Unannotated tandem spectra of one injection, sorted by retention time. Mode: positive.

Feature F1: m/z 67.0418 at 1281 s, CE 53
dominant (> 50 %)	51.1896, 51.2979, 57.9347, 64.6782

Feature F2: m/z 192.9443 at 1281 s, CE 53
dominant (> 50 %)	92.0024, 128.9825, 152.0653, 165.0637

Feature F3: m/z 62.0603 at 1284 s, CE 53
dominant (> 50 %)	62.0604
minor (4–15 %)	52.1212

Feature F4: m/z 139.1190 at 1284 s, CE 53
dominant (> 50 %)	92.1104
major (15–50 %)	51.6048, 58.5334, 65.1941, 66.6940, 123.0041

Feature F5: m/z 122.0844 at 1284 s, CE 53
dominant (> 50 %)	75.0757, 105.0700
major (15–50 %)	79.0542, 122.0845
minor (4–15 %)	95.0493

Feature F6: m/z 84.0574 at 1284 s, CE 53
dominant (> 50 %)	56.0497
major (15–50 %)	55.0545

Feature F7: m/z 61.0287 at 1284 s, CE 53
dominant (> 50 %)	61.0287
major (15–50 %)	50.0596

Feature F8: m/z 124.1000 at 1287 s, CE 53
dominant (> 50 %)	77.0913
major (15–50 %)	59.0680

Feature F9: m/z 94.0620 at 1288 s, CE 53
dominant (> 50 %)	50.6793, 50.8600, 59.0256, 62.1351, 71.7052, 75.5956, 85.5728, 89.5477

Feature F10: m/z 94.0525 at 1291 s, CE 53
dominant (> 50 %)	92.0023
major (15–50 %)	56.6428, 69.1186, 89.6968, 91.0803

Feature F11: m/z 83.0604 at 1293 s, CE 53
dominant (> 50 %)	83.0606

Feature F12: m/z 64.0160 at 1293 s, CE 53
dominant (> 50 %)	52.5507, 64.0184

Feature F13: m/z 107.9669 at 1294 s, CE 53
dominant (> 50 %)	62.9998
major (15–50 %)	80.9256

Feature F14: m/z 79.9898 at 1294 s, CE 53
dominant (> 50 %)	80.0495
major (15–50 %)	80.0372

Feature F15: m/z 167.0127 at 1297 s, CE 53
dominant (> 50 %)	84.9597, 121.0844
major (15–50 %)	104.0576

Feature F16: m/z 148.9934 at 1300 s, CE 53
dominant (> 50 %)	63.0569, 78.9685, 83.1015, 92.0036, 124.9946

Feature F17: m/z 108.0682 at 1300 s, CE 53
dominant (> 50 %)	62.9999, 72.0808
major (15–50 %)	59.9381

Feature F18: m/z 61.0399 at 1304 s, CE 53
dominant (> 50 %)	61.0400
major (15–50 %)	53.4953, 55.1943
minor (4–15 %)	51.6250, 53.5415, 57.7532

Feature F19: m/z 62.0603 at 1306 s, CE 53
dominant (> 50 %)	62.0604
minor (4–15 %)	50.2403, 55.2185, 55.2632, 57.0617, 58.1582, 58.3483

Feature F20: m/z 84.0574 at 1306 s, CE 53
dominant (> 50 %)	56.0499

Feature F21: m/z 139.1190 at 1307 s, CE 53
dominant (> 50 %)	92.1103
major (15–50 %)	54.8536, 72.6984, 74.0865, 84.0121, 105.1571, 121.3954

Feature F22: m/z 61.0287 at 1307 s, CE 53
dominant (> 50 %)	61.0288
major (15–50 %)	51.1973

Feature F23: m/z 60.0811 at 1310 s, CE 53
dominant (> 50 %)	60.0811
trace (≤ 4 %)	55.0532

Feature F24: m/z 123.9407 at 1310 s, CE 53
dominant (> 50 %)	77.0912
major (15–50 %)	59.0680, 83.0602, 92.0040

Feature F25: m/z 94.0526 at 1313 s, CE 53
dominant (> 50 %)	52.0186, 56.8852
major (15–50 %)	52.2427, 60.4386, 65.7620, 74.1384, 74.2022, 85.6098, 87.3899

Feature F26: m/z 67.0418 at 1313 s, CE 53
dominant (> 50 %)	51.8198, 57.7564, 61.6443, 63.3686

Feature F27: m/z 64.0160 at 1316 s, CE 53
dominant (> 50 %)	64.0184

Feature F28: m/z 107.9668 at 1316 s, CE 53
dominant (> 50 %)	62.9998
major (15–50 %)	52.5745, 53.3071, 56.6242, 67.6132

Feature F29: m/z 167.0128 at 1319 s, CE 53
dominant (> 50 %)	121.0845
major (15–50 %)	80.6576, 84.9596, 97.8107, 130.2645
minor (4–15 %)	51.2162, 51.3088, 52.9828, 73.3788

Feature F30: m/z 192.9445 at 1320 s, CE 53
dominant (> 50 %)	92.0038, 145.0737, 164.0980, 165.0601
major (15–50 %)	117.1402

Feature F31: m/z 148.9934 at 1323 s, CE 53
dominant (> 50 %)	62.6177, 77.4558, 82.4450, 92.0033, 104.0175, 111.7633, 115.8358

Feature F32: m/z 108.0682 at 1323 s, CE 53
dominant (> 50 %)	62.9999, 76.6448
major (15–50 %)	56.3002, 58.7010, 62.5141, 103.5662

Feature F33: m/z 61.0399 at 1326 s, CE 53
dominant (> 50 %)	61.0400
major (15–50 %)	55.8735
minor (4–15 %)	50.0024, 51.3931

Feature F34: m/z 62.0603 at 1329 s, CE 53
dominant (> 50 %)	62.0603

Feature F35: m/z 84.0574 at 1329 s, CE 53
dominant (> 50 %)	56.0498
major (15–50 %)	80.0263

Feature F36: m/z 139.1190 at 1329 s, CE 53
dominant (> 50 %)	92.1104
major (15–50 %)	52.9130, 139.1227

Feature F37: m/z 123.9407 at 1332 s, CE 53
dominant (> 50 %)	59.0679, 77.0912
major (15–50 %)	115.9465

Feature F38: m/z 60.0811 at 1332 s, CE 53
dominant (> 50 %)	60.0811
trace (≤ 4 %)	52.8928

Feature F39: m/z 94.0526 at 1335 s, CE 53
dominant (> 50 %)	52.0187, 52.9483, 94.0526

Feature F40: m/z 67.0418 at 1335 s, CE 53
dominant (> 50 %)	54.5869

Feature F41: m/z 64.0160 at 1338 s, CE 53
dominant (> 50 %)	64.0183
major (15–50 %)	50.6184, 56.8133, 61.8887

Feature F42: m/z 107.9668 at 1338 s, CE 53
dominant (> 50 %)	62.9997
major (15–50 %)	72.0811, 92.0007

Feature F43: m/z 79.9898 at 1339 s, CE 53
dominant (> 50 %)	50.5721, 53.0414, 56.2635, 63.0930

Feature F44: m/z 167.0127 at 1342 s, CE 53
dominant (> 50 %)	84.9599, 121.0844
major (15–50 %)	50.0659, 92.0028, 104.0574, 114.0805, 165.2139

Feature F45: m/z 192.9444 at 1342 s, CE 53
dominant (> 50 %)	55.1492, 58.2848, 83.2926, 114.6958, 134.1656, 186.1169

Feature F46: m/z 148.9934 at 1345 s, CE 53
dominant (> 50 %)	55.4269, 70.6644, 76.9193, 77.5976, 79.8392, 88.5006, 92.0005, 107.9668

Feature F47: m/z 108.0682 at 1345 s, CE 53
dominant (> 50 %)	62.9998
major (15–50 %)	67.0381, 82.0652

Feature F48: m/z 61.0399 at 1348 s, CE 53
dominant (> 50 %)	61.0399
minor (4–15 %)	52.5723

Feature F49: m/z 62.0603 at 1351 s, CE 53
dominant (> 50 %)	62.0604
minor (4–15 %)	50.1854, 51.1897, 56.6496

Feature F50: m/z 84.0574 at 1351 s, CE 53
dominant (> 50 %)	52.5975, 56.0498, 72.4406
major (15–50 %)	57.5636, 72.4451

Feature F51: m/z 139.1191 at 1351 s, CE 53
dominant (> 50 %)	92.1103
major (15–50 %)	92.0027
minor (4–15 %)	81.0448

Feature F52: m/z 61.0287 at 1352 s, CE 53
dominant (> 50 %)	61.0287
major (15–50 %)	54.5536

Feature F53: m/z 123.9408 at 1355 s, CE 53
dominant (> 50 %)	77.0913
major (15–50 %)	59.0682, 77.0956, 86.1160

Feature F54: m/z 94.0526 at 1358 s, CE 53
dominant (> 50 %)	51.6614, 58.4231, 82.4484, 94.0533

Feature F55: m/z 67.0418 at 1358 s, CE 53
dominant (> 50 %)	59.3925

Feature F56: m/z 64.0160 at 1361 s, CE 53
dominant (> 50 %)	64.0183
major (15–50 %)	56.2549

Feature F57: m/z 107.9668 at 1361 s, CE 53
dominant (> 50 %)	62.9998
major (15–50 %)	59.0597

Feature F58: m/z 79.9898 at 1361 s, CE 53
dominant (> 50 %)	80.0498

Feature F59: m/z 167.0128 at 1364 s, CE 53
dominant (> 50 %)	121.0842
major (15–50 %)	74.0047, 84.9598

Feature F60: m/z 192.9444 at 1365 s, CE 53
dominant (> 50 %)	92.0038, 97.0277, 103.0608, 165.0178

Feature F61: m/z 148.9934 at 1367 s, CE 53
dominant (> 50 %)	62.9241, 81.3144, 110.9108

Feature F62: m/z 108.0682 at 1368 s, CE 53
dominant (> 50 %)	63.0000
major (15–50 %)	71.9791

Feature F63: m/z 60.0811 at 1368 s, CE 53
dominant (> 50 %)	60.0811
minor (4–15 %)	60.0447
trace (≤ 4 %)	60.0559

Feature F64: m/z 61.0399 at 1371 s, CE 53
dominant (> 50 %)	61.0399
minor (4–15 %)	50.4389, 53.2830, 56.5568, 57.0387

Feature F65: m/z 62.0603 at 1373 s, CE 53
dominant (> 50 %)	62.0604
minor (4–15 %)	54.9820, 59.1480

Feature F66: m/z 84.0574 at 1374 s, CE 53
dominant (> 50 %)	56.0500
major (15–50 %)	71.0644

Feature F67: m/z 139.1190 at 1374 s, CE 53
dominant (> 50 %)	92.1105
major (15–50 %)	82.0742, 121.0398

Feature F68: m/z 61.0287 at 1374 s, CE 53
dominant (> 50 %)	61.0287
major (15–50 %)	57.8804

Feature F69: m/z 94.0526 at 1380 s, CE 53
dominant (> 50 %)	51.8437, 54.7602, 65.4563, 78.6688, 86.3268

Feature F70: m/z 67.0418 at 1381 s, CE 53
dominant (> 50 %)	66.0340, 67.0293
minor (4–15 %)	65.7228

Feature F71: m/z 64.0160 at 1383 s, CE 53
dominant (> 50 %)	64.0184

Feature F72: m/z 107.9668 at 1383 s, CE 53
dominant (> 50 %)	63.0000, 72.0812
major (15–50 %)	68.0358, 68.9131, 78.0980, 91.0864

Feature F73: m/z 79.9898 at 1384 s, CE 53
dominant (> 50 %)	51.3861, 55.5520, 56.0732, 74.4263, 77.0845

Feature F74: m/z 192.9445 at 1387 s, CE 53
dominant (> 50 %)	82.9810, 92.0032, 93.8751, 152.0648

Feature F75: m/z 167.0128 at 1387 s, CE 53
dominant (> 50 %)	92.0027, 121.0842
major (15–50 %)	104.0573, 165.0498

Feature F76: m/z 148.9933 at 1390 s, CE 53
dominant (> 50 %)	57.2148, 59.7292, 63.7865, 86.1524, 92.0025, 103.2452, 107.9669

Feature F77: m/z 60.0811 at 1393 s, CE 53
dominant (> 50 %)	60.0811
minor (4–15 %)	60.0447
trace (≤ 4 %)	60.0560

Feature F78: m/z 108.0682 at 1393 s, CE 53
dominant (> 50 %)	62.9999, 92.0049
major (15–50 %)	67.9982

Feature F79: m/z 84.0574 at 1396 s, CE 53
dominant (> 50 %)	56.0498, 58.5315, 76.6683

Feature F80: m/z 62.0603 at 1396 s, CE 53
dominant (> 50 %)	62.0604
minor (4–15 %)	52.1183, 53.4250, 53.9368, 56.5589, 59.0833, 60.4713

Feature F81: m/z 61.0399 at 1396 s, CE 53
dominant (> 50 %)	61.0399
major (15–50 %)	51.1950
minor (4–15 %)	57.7549

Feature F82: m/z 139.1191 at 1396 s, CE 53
dominant (> 50 %)	92.1102
major (15–50 %)	92.0019

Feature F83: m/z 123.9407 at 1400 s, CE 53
dominant (> 50 %)	77.0913
major (15–50 %)	59.0681
minor (4–15 %)	76.8884, 82.8794, 88.0900

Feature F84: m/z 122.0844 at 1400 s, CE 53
dominant (> 50 %)	75.0757
major (15–50 %)	122.0845
minor (4–15 %)	105.0699

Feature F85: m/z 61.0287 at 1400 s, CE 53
dominant (> 50 %)	61.0286
major (15–50 %)	51.9121, 52.9670, 53.1718

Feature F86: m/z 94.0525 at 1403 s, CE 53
dominant (> 50 %)	52.0187, 77.1095, 85.9789

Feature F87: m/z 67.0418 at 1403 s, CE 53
dominant (> 50 %)	51.4781, 56.0935

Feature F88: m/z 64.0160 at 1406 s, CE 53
dominant (> 50 %)	51.1965, 61.1011, 64.0184

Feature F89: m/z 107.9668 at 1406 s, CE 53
dominant (> 50 %)	62.9998
major (15–50 %)	63.0204, 67.9013

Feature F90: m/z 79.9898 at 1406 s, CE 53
dominant (> 50 %)	67.0800

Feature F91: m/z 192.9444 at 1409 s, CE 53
dominant (> 50 %)	51.4384, 92.0050, 152.0647, 166.5239
major (15–50 %)	88.0193

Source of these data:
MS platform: Thermo Q Exactive Orbitrap
This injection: run type: pooled QC; material: Duodenum; chromatography: HILIC; Merck SeQuant ZIC-HILIC (150 x 2.1 mm, 5 µm)
Dataset: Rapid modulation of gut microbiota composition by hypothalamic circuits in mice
